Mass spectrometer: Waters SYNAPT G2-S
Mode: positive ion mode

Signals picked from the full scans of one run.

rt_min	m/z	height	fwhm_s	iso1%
11.04	298.350	6.0e2	6	-
11.04	379.229	5.4e2	7	-
11.06	365.202	6.8e2	7	-
11.06	581.276	6.5e2	8	-
11.06	229.140	4.9e2	25	-
11.08	236.167	6.0e2	5	-
11.11	283.189	8.2e2	11	-
11.14	839.327	7.9e3	8	44
11.14	823.353	5.2e3	8	49
11.14	818.395	2.1e3	8	72
11.14	229.083	1.0e3	6	-
11.14	671.294	4.8e2	12	-
11.19	354.290	1.9e3	7	-
11.19	359.245	7.0e2	8	-
11.19	103.068	5.5e2	11	-
11.22	430.898	3.5e3	9	-
11.22	432.895	2.6e3	9	-
11.22	322.920	8.9e2	5	-
11.25	332.334	4.8e3	10	21
11.25	322.184	7.5e2	8	-
11.27	402.365	7.8e3	5	28
11.27	400.349	9.9e2	9	-
11.31	251.163	1.2e3	6	-
11.31	249.182	1.2e3	9	-
11.31	124.959	7.4e2	23	-
11.31	241.883	6.3e2	18	-
11.33	273.110	3.5e3	6	-
11.33	149.018	2.1e3	6	-
11.33	1053.451	5.3e2	6	-
11.35	284.333	3.4e3	6	-
11.35	84.953	6.3e2	8	-
11.35	192.156	6.0e2	23	-
11.35	227.198	5.3e2	14	-
11.39	372.353	2.0e3	5	-
11.39	241.176	7.8e2	4	-
11.41	211.167	5.4e2	14	-
11.43	96.954	1.0e3	41	-
11.43	315.196	7.1e2	9	-
11.44	200.198	2.6e3	6	-
11.44	255.192	5.9e2	6	-
11.44	428.384	4.8e2	8	-
11.46	326.381	5.3e3	6	31
11.46	299.221	7.3e2	6	-
11.48	327.082	1.8e4	5	15
11.48	349.065	1.9e3	6	-
11.50	479.286	5.2e2	11	-
11.52	297.220	4.8e2	8	-
11.53	416.382	7.8e2	7	-
11.53	200.142	6.0e2	38	-
11.55	307.097	1.8e3	5	-
11.55	163.071	9.8e2	5	-
11.55	105.027	7.4e2	6	-
11.55	175.012	5.2e2	5	-
11.55	322.184	5.0e2	7	-
11.60	296.296	1.1e3	4	-
11.60	112.080	6.3e2	15	-
11.60	163.093	5.0e2	14	-
11.62	437.326	1.0e3	5	-
11.62	285.096	9.0e2	13	-
11.62	237.186	6.5e2	5	-
11.63	289.155	4.3e3	5	-
11.63	98.978	3.9e3	7	-
11.63	211.107	2.2e3	7	-
11.63	267.173	1.8e3	7	-
11.65	155.042	1.9e3	7	-
11.65	356.302	4.7e2	17	-
11.68	235.168	7.0e3	7	18
11.68	357.176	1.4e3	33	-
11.68	163.070	8.7e2	7	-
11.68	287.201	6.0e2	7	-
11.71	161.091	4.6e3	7	19
11.71	249.184	3.3e3	7	-
11.71	133.059	1.2e3	8	-
11.71	177.123	1.1e3	7	-
11.71	176.116	1.1e3	7	-
11.71	284.296	8.6e2	19	-
11.71	263.198	7.2e2	12	-
11.71	587.387	6.8e2	7	58
11.71	214.214	4.9e2	8	-
11.74	275.111	2.3e3	6	-
11.74	283.081	1.5e3	13	32
11.74	209.151	1.2e3	10	-
11.74	241.216	1.0e3	9	-
11.74	397.170	9.9e2	37	-
11.74	99.506	6.9e2	20	-
11.77	430.399	5.1e3	7	30
11.77	283.079	1.7e3	12	28
11.77	521.340	1.4e3	7	-
11.77	543.358	1.3e3	10	43
11.77	413.145	7.0e2	29	-
11.79	457.303	2.4e3	6	-
11.79	479.284	1.7e3	8	33
11.79	499.328	1.3e3	8	49
11.79	495.256	1.2e3	5	-
11.79	565.370	9.6e2	17	-
11.79	297.219	8.5e2	8	-
11.79	477.314	8.3e2	7	83
11.79	371.191	7.9e2	30	-
11.79	311.297	6.4e2	6	-
11.83	936.615	1.3e3	10	69
